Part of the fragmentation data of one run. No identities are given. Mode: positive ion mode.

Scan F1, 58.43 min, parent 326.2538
m/z: 44.982,56.926,58.953,71.037,83.009,83.959,85.054,87.988,88.939,117.045,121.066,129.142,143.036,152.199,159.108,164.974,182.981,183.829,193.890,225.236,238.963,242.111,249.202,266.999,281.162,284.076,298.043,308.188
relative abundance: 16,36,100,22,6,9,21,6,17,22,35,6,6,5,10,40,34,5,9,6,5,15,6,6,8,5,5,17

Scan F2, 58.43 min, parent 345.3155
m/z: 57.018,69.054,72.961,82.975,85.015,102.072,110.971,121.081,123.095,137.173,151.149,161.055,163.173,174.030,176.963,203.944,204.257,211.049,213.154,214.899,219.997,222.019,239.146,243.184,257.156,260.002,261.204,303.244
relative abundance: 4,4,4,8,6,4,4,8,10,5,5,5,4,4,9,19,9,5,4,22,7,100,4,4,4,4,5,5

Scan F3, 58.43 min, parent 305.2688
m/z: 57.059,69.027,70.946,80.978,97.090,107.117,111.023,112.131,121.149,135.139,145.014,147.116,151.164,152.937,159.061,161.146,162.985,163.950,172.799,174.987,217.072,218.971,229.233,245.164,258.993,259.313,269.102,287.152
relative abundance: 11,14,8,5,5,7,25,16,8,6,4,7,8,7,7,13,6,100,4,5,4,9,7,5,5,14,9,6

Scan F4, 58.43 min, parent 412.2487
m/z: 59.038,68.898,84.986,101.061,114.867,164.026,171.958,183.943,210.172,215.800,232.051,255.120,271.201,272.729,279.980,292.218,308.940,326.141,326.898,327.962,349.055,353.140,366.080,370.081,383.221,384.078,394.410,394.967
relative abundance: 79,29,22,20,18,48,18,44,49,33,53,28,25,17,20,25,27,24,75,100,26,35,34,76,31,72,45,33

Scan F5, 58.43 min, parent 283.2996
m/z: 54.916,55.978,88.104,89.078,142.097,143.029
relative abundance: 13,5,49,20,94,100

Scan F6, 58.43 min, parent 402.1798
m/z: 54.917,72.945,91.087,92.057,99.025,99.978,129.097,148.998,150.032,167.027,168.069,171.144,185.124,221.054,222.066,223.983,224.956,226.014,226.972,227.994,239.119,240.153,295.175,296.108,299.048,300.010,313.220,314.089
relative abundance: 6,12,18,4,100,37,7,17,12,20,9,13,9,38,42,4,67,87,8,10,41,40,27,58,7,41,6,14

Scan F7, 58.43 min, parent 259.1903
m/z: 54.910,56.948,69.038,71.018,80.979,83.022,86.062,99.020,110.992,123.032,128.983,137.127,141.010,147.003,148.976,158.890,166.962,175.064,182.842,185.145,188.939,197.113,198.982,200.994,212.908,215.033,217.095,231.259
relative abundance: 18,39,19,19,12,12,24,35,63,13,53,12,12,12,19,58,29,54,11,16,15,13,13,19,37,100,62,17

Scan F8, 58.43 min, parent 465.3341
m/z: 72.962,92.919,101.948,112.064,148.992,150.952,171.146,189.822,261.100,295.145,342.115,342.786,344.057,345.886,360.157,360.965,361.368,361.990,393.702,415.083,421.015,430.040,431.990,432.338,433.273,446.855,447.284,448.071
relative abundance: 20,8,7,6,16,7,12,8,13,6,16,11,13,8,9,25,9,100,7,16,6,14,22,13,6,7,6,14

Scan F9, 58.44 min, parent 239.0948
m/z: 44.904,56.944,58.047,58.958,68.895,73.050,73.978,75.030,80.982,91.087,91.943,95.020,96.023,98.030,100.121,104.999,106.029,118.915,128.051,129.910,148.842,150.006,155.945,164.141,181.160,211.759,221.999,223.928
relative abundance: 19,10,11,12,9,30,13,10,8,52,43,9,20,18,24,11,11,9,12,8,12,12,9,7,9,7,100,15

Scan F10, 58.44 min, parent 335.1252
m/z: 56.897,84.967,89.081,96.906,99.114,100.098,108.966,120.854,133.031,148.845,149.810,150.119,179.920,192.210,194.101,195.184,201.045,222.021,229.286,240.780,255.084,258.188,273.256,276.144,301.131,308.308,309.259,318.008
relative abundance: 32,93,35,30,30,68,30,71,41,38,58,54,34,35,50,34,28,48,30,100,27,42,42,31,56,29,40,27

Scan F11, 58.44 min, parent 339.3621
m/z: 57.012,69.030,71.077,73.020,83.118,85.093,93.081,95.028,105.048,123.114,134.975,136.963,143.096,152.828,189.172,191.097,207.191,216.823,226.061,233.177,244.005,245.309,251.238,257.104,299.318,303.082,311.139,321.104
relative abundance: 100,42,47,19,56,58,10,10,19,12,28,30,15,19,10,14,11,15,16,10,22,10,10,24,10,19,16,22

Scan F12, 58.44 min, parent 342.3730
m/z: 54.954,57.013,71.066,73.964,81.044,91.047,91.975,96.071,99.030,100.078,120.851,122.951,133.914,149.020,155.011,164.911,193.053,195.058,204.046,205.100,239.909,271.273,272.207,300.038,307.117,323.997,325.267,326.045
relative abundance: 17,79,49,19,17,33,13,13,100,85,27,16,12,12,26,11,10,17,15,15,11,13,10,11,11,11,38,19

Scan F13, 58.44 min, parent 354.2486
m/z: 58.999,71.049,72.981,83.097,85.099,86.997,88.060,89.045,99.043,100.960,103.059,111.049,114.907,128.113,136.933,150.948,155.042,160.072,172.175,192.990,203.186,210.100,224.207,246.931,255.156,279.951,327.931,337.116
relative abundance: 90,15,14,25,22,96,38,18,26,37,100,13,15,20,12,13,19,13,17,15,28,15,12,14,21,15,31,38

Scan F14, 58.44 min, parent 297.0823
m/z: 55.003,55.943,57.043,57.971,59.060,68.953,72.982,74.027,74.937,85.090,87.100,91.858,92.922,97.114,99.134,147.072,177.148,225.898,226.279,227.077,228.120,229.140,229.844,241.971,252.154,267.964,282.241,284.315
relative abundance: 27,11,13,17,11,11,30,9,11,14,17,20,12,18,26,11,8,26,29,78,100,9,26,9,10,10,10,11

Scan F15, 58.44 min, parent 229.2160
m/z: 54.947,57.011,66.992,68.989,70.990,73.017,82.980,85.074,88.041,95.008,97.044,100.024,105.050,108.095,109.043,111.084,114.027,115.128,123.012,141.036,141.987,146.982,151.018,155.086,158.985,173.046,201.056,211.020
relative abundance: 20,8,6,38,5,5,14,5,21,13,5,100,7,72,9,5,16,17,10,5,4,4,13,8,6,11,4,7

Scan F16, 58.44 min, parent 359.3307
m/z: 57.024,73.066,81.078,91.045,99.097,100.055,109.026,149.097,153.190,177.129,226.071,270.108,341.290
relative abundance: 3,4,3,4,100,39,4,4,3,9,4,15,5

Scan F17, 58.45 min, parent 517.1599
m/z: 73.009,90.866,131.897,148.961,182.221,209.011,214.066,221.122,225.093,239.104,244.842,281.028,294.925,295.281,302.743,328.836,355.134,358.990,367.023,370.395,396.815,411.459,461.007
relative abundance: 18,13,3,11,4,5,4,37,71,100,4,5,20,4,3,6,17,11,4,6,5,3,3

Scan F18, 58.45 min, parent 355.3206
m/z: 56.938,73.088,91.052,268.994,285.015
relative abundance: 4,62,61,15,100

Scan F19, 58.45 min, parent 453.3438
m/z: 121.070,127.944,163.002,166.123,209.068,210.219,213.166,227.070,228.066,274.238,287.140,295.122,323.258,327.206,330.395,340.001,350.902,356.716,369.008,379.116,384.022,390.964,393.157,410.359,411.020,417.333,418.187,435.371
relative abundance: 25,18,14,10,22,23,26,11,33,23,32,12,12,15,45,16,11,14,57,67,14,10,10,31,27,28,11,100

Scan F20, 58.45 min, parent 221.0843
m/z: 56.934,72.957,74.055,75.003,81.102,91.088,91.916,93.122,95.075,121.048,149.008,163.095,177.090,205.104,209.042
relative abundance: 3,24,4,9,3,22,4,15,3,5,100,3,8,4,9

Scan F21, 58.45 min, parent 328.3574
m/z: 57.069,73.041,85.085,90.988,98.962,216.188,221.080,224.977,226.959,233.865,239.011
relative abundance: 10,5,4,8,6,4,63,32,3,4,100

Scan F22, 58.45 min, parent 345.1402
m/z: 68.948,73.072,85.994,151.137,204.088,211.050,214.908,217.203,222.042,254.971,271.120,287.125
relative abundance: 4,4,6,3,26,3,3,3,100,9,4,3

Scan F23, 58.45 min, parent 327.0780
m/z: 56.922,72.985,91.035,98.962,124.985,137.042,153.935,212.056,214.804,215.159,221.126,223.110,225.043,229.014,232.912,233.957,234.268,239.069,250.901,282.103,310.145
relative abundance: 7,8,6,24,3,3,4,3,3,3,68,4,47,4,4,4,4,100,5,3,4

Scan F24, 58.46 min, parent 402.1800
m/z: 56.957,70.998,72.974,85.114,91.027,98.961,108.967,148.968,151.127,168.124,204.960,222.997,223.877,224.248,225.998,226.952,228.095,239.903,241.244,241.999,289.097,296.188,297.279,298.048,300.063,302.037,315.978,339.801
relative abundance: 41,45,33,18,20,32,15,95,32,23,15,44,28,53,42,78,62,20,23,41,15,23,33,100,21,61,18,18

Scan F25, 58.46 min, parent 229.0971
m/z: 54.959,55.907,56.954,68.998,72.976,83.076,88.083,95.096,97.090,100.067,105.002,108.010,109.110,114.005,115.089,142.073,150.982
relative abundance: 11,4,4,29,5,7,12,5,3,100,3,12,4,23,16,5,3

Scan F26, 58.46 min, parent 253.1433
m/z: 56.953,66.990,68.953,70.982,81.017,83.010,85.002,88.999,95.098,99.003,107.014,108.945,111.086,112.974,119.149,123.030,136.918,141.117,151.012,158.997,179.020,192.941,197.094,209.086,210.947,225.051,228.897,235.145
relative abundance: 54,22,15,12,21,19,22,11,18,100,11,11,11,10,10,33,18,59,17,10,17,12,74,10,11,15,29,20

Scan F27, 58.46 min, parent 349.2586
m/z: 56.956,71.030,83.106,85.072,99.016,100.025,109.051,113.034,115.124,116.976,119.067,135.111,146.985,148.953,157.128,174.934,221.010,228.918,238.850,256.756,261.122,265.127,273.931,295.339,302.906,303.791,313.210,321.093
relative abundance: 61,6,5,7,17,11,8,5,4,6,12,4,100,22,8,8,5,11,4,7,4,5,4,4,5,7,5,5

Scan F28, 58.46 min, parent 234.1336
m/z: 56.953,95.014,100.964,119.094,121.124,159.078,161.068,175.046,177.121,179.166,216.990
relative abundance: 100,5,4,4,4,4,4,5,3,98,7

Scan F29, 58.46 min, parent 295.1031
m/z: 55.983,69.072,71.022,73.093,74.057,81.097,82.087,87.021,91.047,97.136,99.058,118.979,185.019,194.941,214.102,226.031,227.010,227.832,228.167,228.875,229.812,237.964,239.121,255.742,263.153,281.946,282.311,283.906
relative abundance: 9,14,8,19,21,10,8,9,21,8,23,8,8,8,7,100,26,24,48,17,11,21,9,9,7,13,11,20

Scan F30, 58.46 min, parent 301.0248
m/z: 54.899,99.106,102.038,105.054,113.021,123.160,126.146,144.980,158.057,173.025,177.156,189.242,210.976,213.176,213.901,214.977,215.947,219.267,227.030,229.033,241.976,254.759,255.104,256.148,259.994,283.085,284.910,287.004
relative abundance: 15,10,6,7,16,10,25,5,6,11,8,6,14,18,9,23,28,7,5,6,100,11,22,6,21,38,6,6

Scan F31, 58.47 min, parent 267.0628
m/z: 54.956,56.923,69.080,81.024,85.026,95.057,97.040,98.957,113.151,123.011,133.064,135.102,143.097,151.001,154.916,164.990,167.028,175.159,177.012,179.039,209.187,213.004,225.203,226.186,230.904,231.256,244.057,249.037
relative abundance: 16,63,40,20,55,38,25,62,12,25,17,12,16,11,11,12,18,10,14,12,23,25,13,19,13,17,26,100

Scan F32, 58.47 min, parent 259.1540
m/z: 44.912,54.950,69.022,70.991,83.069,88.088,95.078,96.974,99.028,101.020,105.140,107.063,108.980,111.025,120.969,128.935,135.135,149.164,156.810,158.942,160.869,174.952,185.059,213.099,215.026,215.851,216.948,241.067
relative abundance: 21,26,18,31,23,23,17,16,26,34,18,12,23,59,14,23,15,21,14,79,18,17,23,33,100,13,35,26

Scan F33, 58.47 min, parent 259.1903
m/z: 54.893,57.058,68.990,69.969,71.090,78.898,81.094,98.861,101.109,111.029,111.971,113.108,115.094,123.048,128.969,131.148,133.127,146.822,157.951,161.035,182.947,195.943,204.147,216.120,217.981,231.972,235.734,243.026
relative abundance: 32,4,5,3,4,4,5,5,4,12,4,100,4,4,9,6,4,5,4,5,5,6,5,17,5,4,4,3

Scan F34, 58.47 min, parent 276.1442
m/z: 71.017,78.982,83.002,83.914,93.018,95.052,99.095,104.987,114.009,123.083,124.966,135.113,139.001,142.005,168.872,175.202,187.159,199.004,203.994,214.936,215.807,217.266,222.058,240.813,245.842,252.063,258.287,259.021
relative abundance: 5,7,10,9,18,8,100,11,8,14,8,18,6,6,6,5,9,13,78,5,5,11,71,5,5,5,15,9

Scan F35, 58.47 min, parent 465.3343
m/z: 102.126,126.037,135.117,150.173,169.083,200.231,224.042,225.084,225.911,227.089,303.093,308.044,318.211,323.011,342.898,343.351,344.758,345.071,351.190,360.926,361.390,362.052,363.005,402.348,407.122,415.224,421.291,433.001
relative abundance: 12,16,20,14,20,12,19,19,10,23,14,24,12,15,14,12,36,16,9,57,12,17,100,17,19,13,11,27

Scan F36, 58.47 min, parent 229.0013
m/z: 55.080,56.044,68.998,70.090,71.876,86.050,88.061,88.989,100.072,101.048,106.863,108.017,109.013,113.991,116.090,134.072,135.087,142.040,148.076,150.184,155.965,171.053,172.150,183.839,186.073,201.968,203.994,212.061
relative abundance: 12,10,37,29,11,10,12,36,100,88,12,17,25,14,15,13,17,15,13,10,16,10,13,25,16,53,14,35

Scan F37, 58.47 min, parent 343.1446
m/z: 55.007,56.898,73.024,73.934,74.974,90.980,92.017,92.982,99.009,101.040,105.026,123.045,124.989,151.112,155.946,161.069,163.101,173.147,193.134,201.942,219.946,233.104,237.133,282.878,285.075,311.277,325.261,326.961
relative abundance: 8,8,74,12,19,65,12,23,8,10,53,12,5,5,5,8,100,7,5,33,71,5,6,6,9,5,12,21

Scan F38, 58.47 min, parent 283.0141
m/z: 54.915,88.056,142.053
relative abundance: 11,38,100

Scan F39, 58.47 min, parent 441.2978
m/z: 99.035,203.195,352.130
relative abundance: 100,5,35

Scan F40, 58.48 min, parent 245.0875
m/z: 54.945,55.962,56.991,84.028,85.932,102.868,111.088,113.952,125.085,132.074,133.166,135.068,140.866,141.958,143.047,144.931,158.957,160.974,162.983,171.069,173.079,178.932,188.937,204.068,215.065,216.929,218.827,222.016
relative abundance: 31,8,10,20,14,7,10,8,6,6,6,9,10,6,6,64,7,73,100,7,13,16,11,27,6,54,11,47

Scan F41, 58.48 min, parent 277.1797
m/z: 56.985,58.076,59.931,71.096,79.961,105.064,119.119,123.117,143.133,145.027,146.066,147.094,160.040,162.068,163.008,176.049,183.124,184.139,192.043,200.980,218.023,219.221,222.134,227.108,231.995,235.164,236.192,250.019
relative abundance: 20,7,35,13,6,6,8,18,18,7,7,6,26,10,7,6,10,20,7,9,18,8,10,9,13,11,100,8

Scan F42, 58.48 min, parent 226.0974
m/z: 54.900,56.953,72.971,83.075,107.030,208.964
relative abundance: 100,3,18,47,3,4

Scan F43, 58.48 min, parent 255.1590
m/z: 57.056,66.987,69.020,70.998,79.035,80.961,92.965,97.079,98.997,105.065,107.144,109.081,111.021,114.041,121.039,124.965,133.059,135.082,139.149,142.147,149.088,158.963,171.190,184.998,199.018,200.841,213.072,237.154
relative abundance: 100,11,71,28,10,19,12,39,12,11,14,13,15,16,15,12,11,15,16,31,11,14,10,12,17,11,15,14

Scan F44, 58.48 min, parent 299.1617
m/z: 55.025,56.995,69.084,71.070,72.886,81.052,83.079,88.009,91.037,92.882,99.013,105.039,109.104,137.152,142.833,162.011,175.140,213.950,224.955,226.116,226.903,228.841,229.174,230.867,257.036,281.027,283.051,285.184
relative abundance: 19,34,13,15,7,12,13,6,9,6,7,7,8,6,7,10,6,7,9,7,12,7,22,7,8,100,46,16

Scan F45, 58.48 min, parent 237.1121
m/z: 56.972,58.958,69.061,71.059,81.047,93.129,95.083,97.033,102.998,105.128,107.138,111.105,121.016,123.081,125.152,135.105,145.062,149.102,158.885,163.195,177.015,179.070,180.136,181.152,194.936,201.150,219.199,220.041
relative abundance: 61,100,43,19,35,43,54,24,21,31,43,18,80,20,39,38,22,30,29,18,20,39,25,33,23,25,22,22

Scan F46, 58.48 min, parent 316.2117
m/z: 55.009,57.023,68.990,81.026,84.958,91.075,93.049,95.014,97.014,100.084,102.010,111.109,120.984,122.152,139.033,140.096,149.909,150.884,176.013,185.037,203.140,204.160,216.043,225.092,227.079,257.025,259.971,299.199
relative abundance: 57,89,43,33,25,39,21,26,26,26,31,28,45,26,100,69,33,25,31,26,34,33,45,38,32,37,51,22

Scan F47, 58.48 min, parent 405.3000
m/z: 57.062,71.016,86.061,90.975,149.012,149.996,151.121,168.936,185.104,222.089,222.973,224.059,225.057,226.024,227.055,228.029,239.073,240.083,241.071,242.147,248.217,296.115,297.148,298.027,299.858,300.238,302.281,316.203
relative abundance: 18,64,16,21,80,17,28,19,17,35,28,30,54,83,90,83,15,36,56,78,25,36,44,100,21,19,22,31

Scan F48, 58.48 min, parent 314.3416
m/z: 54.942,57.011,81.074,90.993,92.058,149.019,150.055,225.057,225.936
relative abundance: 23,6,21,100,54,42,29,47,4

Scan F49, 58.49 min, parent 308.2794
m/z: 56.925,58.970,71.069,117.013,291.026
relative abundance: 14,100,3,6,3

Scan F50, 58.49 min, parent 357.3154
m/z: 71.039,73.003,73.894,75.045,87.024,90.968,91.949,93.042,95.087,96.996,98.986,115.131,119.070,152.960,175.197,189.172,213.126,229.093,243.236,250.036,255.125,270.997,283.080,285.022,286.139,286.740,287.098,339.294
relative abundance: 11,73,14,30,17,78,8,17,21,12,26,18,9,8,7,11,8,7,14,10,8,25,21,30,15,20,100,11

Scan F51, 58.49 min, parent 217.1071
m/z: 77.032,95.040,105.020,121.081,135.031,140.931,159.049,161.107,201.165,203.114
relative abundance: 16,100,17,4,3,28,5,6,5,5

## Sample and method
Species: Homo sapiens
Acquired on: Orbitrap Eclipse
Run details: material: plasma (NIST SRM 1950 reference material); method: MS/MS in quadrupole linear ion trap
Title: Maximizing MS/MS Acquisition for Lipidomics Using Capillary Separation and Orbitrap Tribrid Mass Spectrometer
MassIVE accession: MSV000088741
